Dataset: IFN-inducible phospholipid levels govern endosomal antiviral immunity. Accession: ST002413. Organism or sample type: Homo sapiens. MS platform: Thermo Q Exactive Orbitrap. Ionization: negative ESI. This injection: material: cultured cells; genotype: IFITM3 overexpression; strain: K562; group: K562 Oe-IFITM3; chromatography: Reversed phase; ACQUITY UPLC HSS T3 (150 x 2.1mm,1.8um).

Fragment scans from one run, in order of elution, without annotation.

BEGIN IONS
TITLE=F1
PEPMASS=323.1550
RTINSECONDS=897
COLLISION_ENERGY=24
61.987 33
102.038 21
177.204 24
191.057 47
203.974 26
255.234 73
323.156 100
END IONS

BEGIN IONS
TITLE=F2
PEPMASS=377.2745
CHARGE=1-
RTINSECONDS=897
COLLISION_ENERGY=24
52.043 57
61.987 100
71.415 79
75.065 60
166.558 65
213.437 75
END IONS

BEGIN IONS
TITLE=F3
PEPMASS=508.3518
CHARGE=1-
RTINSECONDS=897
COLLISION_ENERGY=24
59.010 9
59.013 68
61.987 100
92.074 18
94.877 11
101.964 10
117.112 10
118.001 10
146.965 17
154.171 13
164.097 10
193.906 11
207.976 10
END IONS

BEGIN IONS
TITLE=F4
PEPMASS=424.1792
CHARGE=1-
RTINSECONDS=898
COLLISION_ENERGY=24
59.988 8
60.023 8
61.987 30
146.965 9
154.013 9
339.200 100
340.203 19
349.850 10
371.665 10
END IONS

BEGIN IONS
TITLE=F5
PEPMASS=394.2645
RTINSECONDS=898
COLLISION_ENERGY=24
59.013 87
60.016 11
61.987 44
146.965 10
260.264 9
281.697 10
311.169 97
311.229 11
312.171 10
313.903 9
325.185 100
326.188 27
351.435 9
END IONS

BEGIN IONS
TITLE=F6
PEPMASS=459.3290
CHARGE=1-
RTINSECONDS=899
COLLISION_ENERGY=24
51.035 2
51.037 5
55.920 2
61.987 2
92.074 6
118.153 2
129.975 3
342.769 2
459.328 100
END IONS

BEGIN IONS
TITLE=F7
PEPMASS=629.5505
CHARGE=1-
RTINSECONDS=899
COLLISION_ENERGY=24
61.987 100
62.036 3
89.975 4
92.075 8
110.020 3
150.983 4
162.191 5
270.113 4
308.005 4
472.194 4
524.469 5
END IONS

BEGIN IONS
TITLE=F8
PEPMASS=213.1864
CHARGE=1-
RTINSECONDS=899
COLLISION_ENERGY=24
59.012 22
61.987 100
73.971 10
124.957 23
135.088 12
168.989 30
180.033 16
190.916 11
197.992 24
213.186 90
END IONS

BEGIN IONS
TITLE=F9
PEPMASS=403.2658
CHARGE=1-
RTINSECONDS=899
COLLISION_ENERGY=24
50.954 13
61.987 28
92.073 32
168.913 12
179.837 13
269.034 23
403.265 100
END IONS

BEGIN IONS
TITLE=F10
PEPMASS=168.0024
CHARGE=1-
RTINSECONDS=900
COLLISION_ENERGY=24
50.952 3
59.012 12
61.987 78
83.024 100
84.027 4
85.081 4
92.074 6
109.040 3
158.148 4
END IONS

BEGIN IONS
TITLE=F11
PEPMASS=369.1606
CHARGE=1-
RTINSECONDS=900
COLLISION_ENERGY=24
59.072 30
61.987 54
83.049 29
95.085 28
107.079 31
236.090 31
293.781 41
311.169 100
END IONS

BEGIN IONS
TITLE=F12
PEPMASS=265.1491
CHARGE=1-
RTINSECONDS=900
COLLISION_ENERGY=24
56.962 7
61.987 25
92.076 10
96.959 14
112.985 19
265.148 100
END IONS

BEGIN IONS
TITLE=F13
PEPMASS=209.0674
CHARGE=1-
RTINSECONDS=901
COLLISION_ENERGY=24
56.086 18
59.012 49
61.987 40
76.969 43
89.924 29
90.922 31
92.075 52
108.142 21
119.962 71
127.000 82
147.954 21
164.894 34
191.056 39
207.012 66
209.067 100
END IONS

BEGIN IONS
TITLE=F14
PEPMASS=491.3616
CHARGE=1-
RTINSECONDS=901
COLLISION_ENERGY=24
61.987 63
85.876 51
146.965 100
247.117 59
325.183 77
339.202 67
END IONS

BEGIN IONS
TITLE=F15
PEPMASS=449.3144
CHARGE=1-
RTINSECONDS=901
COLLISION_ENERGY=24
61.987 50
92.076 100
181.806 35
186.119 43
299.162 38
328.347 35
374.143 37
382.745 34
447.140 36
END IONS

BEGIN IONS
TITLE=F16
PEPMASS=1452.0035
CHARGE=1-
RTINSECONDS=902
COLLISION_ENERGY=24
105.057 12
152.995 41
279.234 100
281.249 46
334.353 17
355.666 17
415.227 63
418.245 16
433.237 21
495.127 17
574.571 18
651.527 18
653.932 18
690.101 19
697.481 49
721.148 17
1026.322 19
1239.945 20
END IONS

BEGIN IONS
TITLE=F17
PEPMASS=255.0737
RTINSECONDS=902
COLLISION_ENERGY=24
82.901 28
92.073 31
253.218 100
END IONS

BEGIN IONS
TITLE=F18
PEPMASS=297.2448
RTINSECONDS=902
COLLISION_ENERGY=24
61.987 22
75.971 12
92.075 16
153.990 15
183.013 35
266.994 16
270.247 16
293.716 16
297.245 100
END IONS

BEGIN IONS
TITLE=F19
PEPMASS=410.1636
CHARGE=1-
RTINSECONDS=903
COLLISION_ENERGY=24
57.023 7
61.987 15
92.074 14
127.145 7
311.169 9
313.125 7
325.185 100
326.188 30
365.097 9
END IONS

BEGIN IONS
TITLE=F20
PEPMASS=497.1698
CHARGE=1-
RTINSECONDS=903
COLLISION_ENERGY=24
61.987 26
70.997 12
92.070 14
92.075 39
146.965 25
171.983 16
290.863 15
333.791 14
445.242 15
497.170 100
END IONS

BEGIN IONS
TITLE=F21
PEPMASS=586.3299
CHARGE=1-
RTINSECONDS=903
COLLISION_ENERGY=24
61.987 100
74.978 14
92.073 72
146.966 15
255.231 24
327.366 16
END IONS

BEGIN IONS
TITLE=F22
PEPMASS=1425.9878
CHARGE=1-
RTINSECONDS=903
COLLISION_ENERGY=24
101.119 30
135.112 30
152.995 70
222.078 36
253.218 87
279.233 71
281.250 75
389.206 47
407.228 44
415.223 55
417.245 65
853.603 40
982.231 44
1425.978 100
END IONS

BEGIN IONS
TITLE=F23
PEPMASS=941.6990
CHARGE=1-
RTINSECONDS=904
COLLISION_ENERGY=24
85.949 14
104.138 13
127.000 100
149.937 14
180.860 12
263.215 14
764.079 16
END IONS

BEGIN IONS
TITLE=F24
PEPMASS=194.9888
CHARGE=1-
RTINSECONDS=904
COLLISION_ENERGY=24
57.974 31
59.012 17
61.987 100
81.878 10
104.068 9
112.984 43
127.000 27
128.035 18
130.991 30
162.893 17
176.895 11
181.001 23
END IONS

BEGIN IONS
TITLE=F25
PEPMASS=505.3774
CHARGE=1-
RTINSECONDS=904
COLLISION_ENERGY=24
59.013 100
61.987 5
339.200 5
343.384 3
401.274 3
445.350 5
459.330 18
460.333 6
END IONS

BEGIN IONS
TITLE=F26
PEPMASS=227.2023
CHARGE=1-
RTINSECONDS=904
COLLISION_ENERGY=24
59.012 14
61.987 17
92.074 10
115.919 4
118.992 4
169.959 4
225.187 8
227.202 100
END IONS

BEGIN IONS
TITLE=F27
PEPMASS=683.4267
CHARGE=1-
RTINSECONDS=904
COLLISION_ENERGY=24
157.068 24
276.095 25
285.126 23
311.166 26
406.774 25
505.322 100
END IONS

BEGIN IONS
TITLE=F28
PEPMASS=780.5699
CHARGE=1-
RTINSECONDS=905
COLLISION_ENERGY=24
54.439 10
61.810 10
61.987 100
77.230 10
85.143 11
86.167 13
92.485 11
95.832 11
98.186 11
116.464 11
268.016 14
391.771 13
END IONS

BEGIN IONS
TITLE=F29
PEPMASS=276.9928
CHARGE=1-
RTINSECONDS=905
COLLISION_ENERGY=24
50.059 17
51.917 17
61.987 26
74.003 22
74.058 20
92.072 45
92.077 52
112.984 65
127.000 100
163.952 26
167.817 24
END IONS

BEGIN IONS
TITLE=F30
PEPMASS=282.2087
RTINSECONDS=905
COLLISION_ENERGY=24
61.987 44
97.016 27
126.151 19
235.018 18
282.209 100
END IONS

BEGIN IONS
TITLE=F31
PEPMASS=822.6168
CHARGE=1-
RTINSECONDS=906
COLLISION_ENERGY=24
61.987 100
92.072 5
483.802 5
598.255 5
628.525 8
690.291 4
708.672 5
END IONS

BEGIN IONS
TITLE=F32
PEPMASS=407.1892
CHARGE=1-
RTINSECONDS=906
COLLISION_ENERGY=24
61.987 8
65.076 8
92.076 10
133.835 9
158.060 9
178.079 9
325.185 91
326.188 22
339.201 100
340.204 27
END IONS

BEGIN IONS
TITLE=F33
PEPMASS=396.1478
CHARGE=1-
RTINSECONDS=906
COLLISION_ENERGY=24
56.909 6
61.987 29
92.071 9
92.076 12
102.063 6
110.895 6
169.141 8
233.871 8
245.879 7
289.242 7
299.902 7
311.170 100
312.173 23
326.189 9
339.201 16
347.893 8
351.934 7
383.192 7
390.921 7
END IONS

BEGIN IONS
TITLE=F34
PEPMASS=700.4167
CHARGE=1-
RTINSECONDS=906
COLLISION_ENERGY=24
61.987 100
92.075 20
93.027 6
146.966 6
281.248 7
552.044 7
END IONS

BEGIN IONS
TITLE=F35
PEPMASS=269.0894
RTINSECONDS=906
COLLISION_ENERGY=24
59.012 100
61.987 10
123.872 11
142.177 10
233.823 12
247.127 11
267.233 15
END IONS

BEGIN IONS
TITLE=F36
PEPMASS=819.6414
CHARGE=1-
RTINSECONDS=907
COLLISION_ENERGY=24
61.987 22
92.074 17
97.105 17
116.990 14
145.069 16
281.249 56
282.251 24
312.098 15
627.522 100
628.521 53
759.612 37
END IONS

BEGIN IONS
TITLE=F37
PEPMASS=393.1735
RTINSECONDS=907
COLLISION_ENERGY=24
59.013 100
60.016 4
61.987 8
84.924 2
300.758 3
311.169 23
312.172 4
325.185 28
326.190 6
332.269 2
END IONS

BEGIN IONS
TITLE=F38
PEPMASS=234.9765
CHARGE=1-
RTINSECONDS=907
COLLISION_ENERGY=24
59.013 100
61.987 3
83.024 3
92.872 2
160.892 4
161.893 4
191.984 5
201.941 6
202.940 7
203.941 4
233.154 4
234.975 3
END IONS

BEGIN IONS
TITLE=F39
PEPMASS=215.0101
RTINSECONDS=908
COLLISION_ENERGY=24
52.072 8
59.012 19
61.987 55
76.979 9
78.901 9
88.977 8
112.902 8
126.954 27
135.836 9
154.947 11
197.992 15
213.015 10
213.151 21
213.186 52
215.010 100
END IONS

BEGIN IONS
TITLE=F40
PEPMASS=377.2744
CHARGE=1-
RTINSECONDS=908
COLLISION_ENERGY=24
52.034 56
61.987 100
92.074 74
117.892 70
287.880 79
296.231 80
END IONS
